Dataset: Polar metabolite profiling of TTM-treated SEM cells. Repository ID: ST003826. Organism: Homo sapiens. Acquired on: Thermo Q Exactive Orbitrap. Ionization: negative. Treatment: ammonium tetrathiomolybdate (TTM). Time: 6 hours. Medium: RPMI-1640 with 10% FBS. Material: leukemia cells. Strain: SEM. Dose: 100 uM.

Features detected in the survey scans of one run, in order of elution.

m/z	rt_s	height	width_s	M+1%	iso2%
257.981	784	6.7e5	9	-	-
225.999	784	5.7e5	18	-	-
239.019	784	4.9e5	91	-	-
204.051	784	4.5e5	20	-	-
312.035	784	3.7e5	70	-	-
213.040	784	3.2e5	27	-	-
259.984	784	2.7e5	18	-	-
262.056	784	2.3e5	20	-	-
235.009	785	2.6e6	20	8	-
183.029	785	3.5e5	39	-	-
182.993	785	2.5e5	20	-	-
276.036	786	1.7e6	15	14	-
322.041	786	3.1e5	26	-	-
261.024	788	2.7e6	40	11	-
232.046	788	1.3e6	17	-	-
189.040	788	6.1e5	21	-	-
505.082	788	2.1e5	82	-	-
233.018	791	2.5e5	19	-	-
195.029	792	2.0e5	108	-	-
311.040	794	3.8e5	49	-	-
215.019	795	9.1e5	18	-	-
143.976	795	5.0e5	14	-	-
158.993	795	2.8e5	13	-	-
204.998	796	1.4e6	14	-	-
187.965	796	1.3e6	13	-	-
169.014	796	6.5e5	41	-	-
204.014	796	4.3e5	13	-	-
283.009	796	4.0e5	69	-	-
369.046	796	3.4e5	73	-	-
399.056	796	3.0e5	79	-	-
346.041	796	2.9e5	69	-	-
124.004	796	2.6e5	74	-	-
267.035	796	2.4e5	13	-	-
164.028	796	2.4e5	31	-	-
214.007	796	2.0e5	9	-	-
132.030	797	5.7e5	15	-	-
393.067	798	1.4e6	19	14	-
339.046	798	4.7e5	28	-	-
297.036	798	2.8e5	14	-	-
314.999	798	2.8e5	19	-	-
174.040	798	2.4e5	21	-	-
213.004	799	2.0e6	13	-	-
315.035	799	1.6e6	34	-	-
333.046	799	1.5e6	130	13	-
403.051	799	9.2e5	51	16	-
270.025	799	8.6e5	31	-	-
343.030	799	7.7e5	123	-	-
228.998	799	7.2e5	14	-	-
268.009	799	6.7e5	70	-	-
327.035	799	6.3e5	111	-	-
367.051	799	6.0e5	46	-	-
182.045	799	5.6e5	189	-	-
201.999	799	5.0e5	12	-	-
329.014	799	3.4e5	52	-	-
400.051	799	2.8e5	63	-	-
414.067	799	2.7e5	46	-	-
253.035	799	2.6e5	52	-	-
339.035	799	2.6e5	112	-	-
218.030	799	2.5e5	17	-	-
402.067	799	2.2e5	111	-	-
397.062	799	2.0e5	89	-	-
130.014	801	3.1e5	14	-	-
141.019	801	2.9e5	117	-	-
429.067	801	2.1e5	111	-	-
326.051	801	2.0e5	112	-	-
247.009	802	7.6e5	41	-	-
370.041	804	4.9e5	27	-	-
350.035	804	4.0e5	15	-	-
388.051	804	2.3e5	94	-	-
359.025	805	1.3e6	34	13	-
463.072	805	3.0e5	58	-	-
220.009	805	2.0e5	17	-	-
361.041	807	1.0e6	84	-	-
316.030	807	9.6e5	26	-	-
174.988	807	5.8e5	13	-	-
394.061	807	4.7e5	20	-	-
415.051	807	3.7e5	92	-	-
445.062	807	3.6e5	90	-	-
296.041	809	2.2e5	96	-	-
304.039	809	2.2e5	76	-	-
265.019	810	2.0e6	15	9	-
187.024	810	1.8e6	19	8	-
396.970	810	2.9e5	25	-	-
262.020	810	2.7e5	26	-	-
376.051	810	2.3e5	59	-	-
292.030	813	4.3e5	41	-	-
364.051	813	3.1e5	24	-	-
331.030	814	1.9e6	35	17	-
407.046	814	4.0e5	82	-	-
475.072	814	2.7e5	95	-	-
418.061	814	2.0e5	69	-	-
487.072	814	2.0e5	34	-	-
225.003	815	2.0e6	26	12	-
122.024	815	5.1e5	31	-	-
281.030	815	3.1e5	54	-	-
424.035	815	2.7e5	13	-	-
285.036	815	2.1e5	31	-	-
140.983	816	2.9e6	13	6	-
210.004	816	2.2e6	14	10	-
373.041	816	2.1e6	33	13	-
240.051	816	1.7e6	12	11	-
342.044	816	1.3e6	18	15	-
166.014	816	1.2e6	17	-	-
287.004	816	8.2e5	14	-	-
175.024	816	7.9e5	25	-	-
210.991	816	7.7e5	13	-	-
199.024	816	5.8e5	63	-	-
385.041	816	5.4e5	63	-	-
383.025	816	4.6e5	24	-	-
328.030	816	3.5e5	90	-	-
266.030	816	1.9e5	24	-	-
419.046	817	1.0e6	38	17	-
433.062	817	5.0e5	65	-	-
216.051	817	4.7e5	14	-	-
110.024	817	4.7e5	25	-	-
473.056	817	2.2e5	79	-	-
159.527	818	4.3e5	14	-	-
364.026	818	2.6e5	15	-	-
502.012	818	2.4e5	15	-	-
377.036	820	4.4e5	101	-	-
284.041	820	3.3e5	71	-	-
323.025	821	5.9e5	31	-	-
355.051	821	5.2e5	18	-	-
293.014	821	3.2e5	17	-	-
257.981	821	2.7e5	9	-	-
209.975	821	2.5e5	39	-	-
273.024	825	1.9e6	51	-	-
334.041	825	1.0e6	22	-	-
282.025	825	5.4e5	20	-	-
355.030	825	4.3e5	163	-	-
449.057	825	3.4e5	84	-	-
431.046	825	3.1e5	88	-	-
302.015	825	3.0e5	14	-	-
284.004	825	3.0e5	18	-	-
264.998	825	2.3e5	22	-	-
319.013	825	2.3e5	13	-	-
299.004	825	2.2e5	20	-	-
198.988	827	2.5e6	9	9	-
151.003	827	1.4e6	24	-	-
123.008	827	8.7e5	31	-	-
154.998	827	7.9e5	11	-	-
437.057	827	7.3e5	26	17	-
285.025	827	7.0e5	69	-	-
125.024	827	6.5e5	46	-	-
365.036	827	3.9e5	56	-	-
358.041	827	3.2e5	76	-	-
286.020	827	3.1e5	72	-	-
427.051	827	2.3e5	110	-	-
324.036	827	2.2e5	148	-	-
309.025	827	2.1e5	93	-	-
194.993	828	5.3e5	37	-	-
281.014	834	2.0e5	26	-	-
315.046	835	4.2e5	25	-	-
237.025	835	4.0e5	23	-	-
112.004	836	4.7e5	15	-	-
345.010	837	5.6e5	23	-	-
413.035	840	2.2e5	128	-	-
240.998	841	1.4e6	21	10	-
247.009	841	8.1e5	20	-	-
295.009	841	4.1e5	34	-	-
274.028	841	2.5e5	23	-	-
522.072	841	2.4e5	19	-	-
155.000	844	2.8e5	38	-	-
288.949	846	1.5e6	5	-	-
210.972	846	1.3e6	5	-	-
259.009	846	1.2e6	20	-	-
198.954	846	4.8e5	328	-	-
304.030	846	4.7e5	18	-	-
287.953	846	3.8e5	6	-	-
270.938	846	3.2e5	5	-	-
443.046	846	2.0e5	134	-	-
401.036	847	5.6e5	57	-	-
238.983	847	2.0e5	25	-	-
212.020	850	8.6e5	15	-	-
298.020	850	4.6e5	20	-	-
329.051	852	8.7e5	31	12	-
347.025	852	7.2e5	82	12	-
317.015	852	6.7e5	27	11	-
387.020	852	4.6e5	18	-	-
117.928	852	3.8e5	78	-	-
290.023	852	2.1e5	30	-	-
227.019	853	9.5e5	47	-	-
396.970	856	2.4e5	35	-	-
210.972	859	1.3e6	7	-	-
106.041	859	3.2e5	8	-	-
209.975	859	2.7e5	7	-	-
213.999	863	4.3e5	14	-	-
302.015	865	1.7e6	15	12	-
251.015	865	7.6e5	98	-	-
196.976	866	1.9e6	14	4	5
170.009	866	2.7e5	21	-	-
131.082	867	7.9e5	26	-	-
195.086	867	5.9e5	27	-	-
183.112	869	1.2e6	28	-	-
116.928	874	3.3e6	75	-	-
305.015	875	3.6e5	115	-	-
154.999	875	2.1e5	13	-	-
275.004	876	7.1e5	19	-	-
375.020	876	2.1e5	47	-	-
272.882	880	2.1e6	67	-	-
195.905	880	1.2e6	67	10	-
389.036	880	7.4e5	27	14	-
112.937	880	5.3e5	54	-	-
273.882	880	4.6e5	66	-	-
258.025	881	3.4e5	18	-	-
149.009	881	2.7e5	18	-	-
325.020	885	8.1e5	21	11	-
192.911	885	3.7e5	71	-	-
196.903	885	2.9e5	65	-	-
252.014	885	2.0e5	26	-	-
489.051	888	2.1e5	27	-	-
209.009	891	1.4e6	28	10	-
225.999	891	1.0e6	34	12	-
396.970	891	2.3e5	33	-	-
228.998	894	9.6e5	17	-	-
228.014	895	4.8e5	12	-	-
249.025	895	3.7e5	15	-	-
221.009	895	2.5e5	24	-	-
258.920	898	4.8e5	303	-	-
187.024	899	7.0e5	15	-	-
210.988	899	2.7e5	32	-	-
259.009	900	2.9e6	15	11	-
155.000	900	2.3e5	32	-	-
256.993	900	1.9e5	58	-	-
252.998	901	1.2e6	39	12	-
213.004	901	6.2e5	23	-	-
155.035	902	3.2e5	34	-	-
153.019	904	6.4e5	30	-	-
137.024	905	4.8e5	38	-	-
335.025	906	1.0e6	17	11	-
256.009	907	3.6e5	19	-	-
241.994	907	2.9e5	17	-	-
210.972	914	2.1e6	5	-	-
288.949	914	2.0e6	5	-	-
275.004	914	1.6e6	14	10	-
287.953	914	5.5e5	5	-	-
270.938	914	4.5e5	6	-	-
221.030	914	3.5e5	5	-	-
312.036	919	2.5e5	23	-	-
410.959	920	3.2e6	21	15	7
293.175	920	1.4e6	351	-	-
213.981	920	9.5e5	27	-	-
210.972	923	3.0e6	5	-	-
364.990	923	2.4e6	5	13	-
288.949	923	2.4e6	5	-	-
221.030	923	1.1e6	7	-	-
116.983	923	8.0e5	5	-	-
209.975	923	7.7e5	5	-	-
217.035	923	7.5e5	7	-	-
115.003	923	6.7e5	16	-	-
105.936	923	6.3e5	5	-	-
231.014	923	6.1e5	5	-	-
287.953	923	5.5e5	5	-	-
270.938	923	5.2e5	5	-	-
319.030	923	5.0e5	5	-	-
201.004	923	4.6e5	6	-	-
249.025	923	4.5e5	5	-	-
175.024	923	3.8e5	5	-	-
282.993	923	3.7e5	5	-	-
143.915	923	3.7e5	6	-	-
293.051	923	3.6e5	5	-	-
157.014	923	3.6e5	5	-	-
205.035	923	3.5e5	5	-	-
303.035	923	3.5e5	6	-	-
239.003	923	3.5e5	5	-	-
259.984	923	3.3e5	5	-	-
173.009	923	3.3e5	5	-	-
152.988	923	3.2e5	44	-	-
275.040	923	3.1e5	5	-	-
305.051	923	2.9e5	6	-	-
366.927	923	2.8e5	5	-	-
316.980	923	2.8e5	6	-	-
263.040	923	2.5e5	8	-	-
261.024	923	2.5e5	5	-	-
159.030	923	2.5e5	5	-	-
233.030	923	2.4e5	5	-	-
394.938	923	1.9e5	11	-	-
106.041	924	5.5e5	5	-	-
109.040	924	3.3e5	6	-	-
298.913	925	2.3e5	211	-	-
155.000	929	2.8e5	43	-	-
88.988	933	3.0e6	5	-	-
288.949	933	1.1e6	5	-	-
210.972	933	1.0e6	5	-	-
209.975	933	2.9e5	4	-	-
287.004	936	1.6e6	25	12	-
444.947	936	3.9e5	27	-	-
284.988	936	2.1e5	42	-	-
106.041	937	4.4e5	17	-	-
171.030	938	2.7e5	19	-	-
210.972	942	9.1e5	5	-	-
268.993	947	1.6e6	52	-	-
242.978	947	9.5e5	15	11	-
313.019	948	8.8e5	19	15	-
210.972	951	8.6e5	6	-	-
287.953	951	3.7e5	5	-	-
396.970	952	2.1e5	26	-	-
357.010	955	2.4e5	24	-	-
214.983	960	1.8e6	15	10	-
106.041	961	3.5e5	12	-	-
389.036	962	4.3e5	19	16	-
237.003	967	2.0e5	57	-	-
280.993	969	2.1e5	32	-	-
273.882	970	3.6e5	109	-	-
88.988	973	3.1e6	5	-	-
288.949	973	2.4e6	4	-	-
210.972	973	1.3e6	4	-	-
359.025	973	5.7e5	17	12	-
287.953	973	5.2e5	4	-	-
270.938	973	3.9e5	11	-	-
366.926	973	3.9e5	5	-	-
209.975	973	3.6e5	8	-	-
262.953	973	2.8e5	8	-	-
279.052	973	2.6e5	10	-	-
289.948	973	2.5e5	12	-	-
217.035	973	2.3e5	5	-	-
305.015	973	2.2e5	18	-	-
340.930	973	2.1e5	10	-	-
316.980	973	2.0e5	30	-	-
406.902	975	7.9e5	109	-	-
336.898	975	3.0e5	111	-	-
195.905	976	1.1e6	70	9	-
235.953	976	1.1e6	111	-	-
350.860	976	3.5e5	106	29	-
208.934	976	3.2e5	57	-	-
170.997	976	3.2e5	100	-	-
135.945	976	2.0e5	98	-	-
238.983	977	2.4e5	27	-	-
240.998	981	8.4e5	18	10	-
231.974	982	3.5e5	19	-	-
106.041	987	2.2e5	10	-	-
396.970	987	2.2e5	10	-	-
313.930	992	1.1e6	105	-	-
268.009	992	1.0e6	20	-	-
310.901	992	3.1e5	93	-	-
292.891	992	3.1e5	100	-	-
194.939	994	2.5e5	202	-	-
210.972	997	3.1e6	5	-	-
364.990	997	2.5e6	5	15	-
287.953	997	1.0e6	5	-	-
209.975	997	7.3e5	5	-	-
270.938	997	6.9e5	5	-	-
217.035	997	6.3e5	7	-	-
257.981	997	4.7e5	7	-	-
366.926	997	4.3e5	5	-	-
293.051	997	4.0e5	5	-	-
289.948	997	3.7e5	16	-	-
239.003	997	3.6e5	5	-	-
201.004	997	2.7e5	8	-	-
334.991	997	2.5e5	5	-	-
305.051	997	2.3e5	8	-	-
348.916	997	2.1e5	14	-	-
247.045	997	2.1e5	10	-	-
269.013	997	2.0e5	17	-	-
288.949	1001	2.3e6	8	-	-
209.975	1001	3.8e5	8	-	-
106.041	1002	4.4e5	6	-	-
109.040	1002	2.7e5	6	-	-
294.179	1006	2.9e5	333	-	-
251.015	1012	7.4e5	55	-	-
85.999	1012	3.8e5	355	-	-
396.970	1012	2.3e5	10	-	-
128.010	1016	2.0e5	285	-	-
166.054	1025	1.0e6	329	-	-
174.954	1025	5.6e5	167	-	-
396.970	1029	2.3e5	7	-	-
210.972	1035	1.9e6	4	-	-
191.019	1035	1.8e6	5	-	-
288.949	1035	1.8e6	5	-	-
257.981	1035	1.1e6	4	-	-
217.035	1035	1.0e6	4	-	-
133.014	1035	9.3e5	5	-	-
293.051	1035	5.7e5	5	-	-
209.975	1035	4.7e5	5	-	-
287.953	1035	4.2e5	4	-	-
173.009	1035	4.0e5	5	-	-
270.938	1035	3.7e5	6	-	-
239.003	1035	3.7e5	6	-	-
259.984	1035	3.6e5	8	-	-
116.983	1035	3.0e5	5	-	-
275.040	1035	2.7e5	5	-	-
394.992	1035	2.6e5	19	-	-
321.000	1035	2.4e5	18	-	-
245.030	1035	2.2e5	5	-	-
138.985	1035	2.1e5	5	-	-
175.024	1035	2.1e5	7	-	-
394.985	1035	1.9e5	44	-	-
106.041	1042	2.2e5	4	-	-
165.092	1043	2.3e5	275	-	-
252.998	1049	2.5e5	20	-	-
328.925	1050	4.4e5	199	-	-
106.041	1050	2.9e5	10	-	-
154.947	1055	2.2e6	166	-	-
173.957	1055	8.6e5	166	-	-
233.924	1055	2.4e5	116	-	-
106.041	1061	5.0e5	12	-	-
172.970	1061	2.1e5	128	-	-
250.947	1062	2.8e5	194	-	-
268.993	1064	3.4e5	19	12	-
232.924	1071	1.4e6	165	-	-
